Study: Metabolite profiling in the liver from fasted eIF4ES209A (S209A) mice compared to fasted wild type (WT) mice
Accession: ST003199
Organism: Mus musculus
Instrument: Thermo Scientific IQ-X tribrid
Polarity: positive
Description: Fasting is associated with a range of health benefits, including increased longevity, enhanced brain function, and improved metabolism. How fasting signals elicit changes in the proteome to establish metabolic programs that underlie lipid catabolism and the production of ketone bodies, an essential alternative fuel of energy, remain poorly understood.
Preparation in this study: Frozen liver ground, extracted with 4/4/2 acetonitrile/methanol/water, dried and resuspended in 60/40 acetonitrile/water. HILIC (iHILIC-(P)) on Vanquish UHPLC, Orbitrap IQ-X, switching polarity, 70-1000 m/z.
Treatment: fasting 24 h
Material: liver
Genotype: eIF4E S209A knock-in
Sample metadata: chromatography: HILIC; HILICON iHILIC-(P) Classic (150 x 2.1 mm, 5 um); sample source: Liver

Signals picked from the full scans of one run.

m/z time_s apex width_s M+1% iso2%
292.982 556 1.4e5 8 - -
104.090 556 1.2e5 14 - -
589.044 557 3.2e5 9 - -
279.686 557 2.6e5 9 - -
104.120 557 1.8e5 15 - -
104.092 557 1.1e5 8 - -
609.121 557 7.5e4 11 - -
366.097 559 1.3e5 8 - -
349.074 559 7.6e4 27 - -
137.046 559 6.4e4 47 - -
291.130 561 5.3e5 8 - -
271.106 561 1.8e5 8 - -
930.120 561 1.4e5 5 - -
132.102 562 3.4e5 16 - -
208.073 562 6.0e4 8 - -
386.048 564 1.9e5 11 12 -
131.118 564 1.4e5 13 - -
291.155 564 1.1e5 8 - -
519.179 564 9.5e4 36 - -
749.105 564 5.5e4 6 - -
484.124 564 5.5e4 8 - -
91.016 564 4.0e4 6 - -
402.022 564 3.9e4 8 - -
91.017 564 3.8e4 6 - -
575.154 564 3.7e4 6 - -
309.166 565 5.3e5 8 14 -
352.107 565 2.2e5 8 - -
503.146 565 1.4e5 9 23 -
366.188 565 6.2e4 9 - -
334.096 565 4.1e4 6 - -
424.205 567 1.9e5 9 15 -
270.064 567 1.8e5 8 - -
538.084 567 5.0e4 9 - -
235.129 567 3.9e4 6 - -
320.134 567 3.6e4 9 - -
144.048 568 2.2e5 14 - -
227.223 568 1.3e5 17 - -
157.080 568 6.3e4 33 - -
102.091 568 6.1e4 19 - -
768.068 568 5.2e4 9 - -
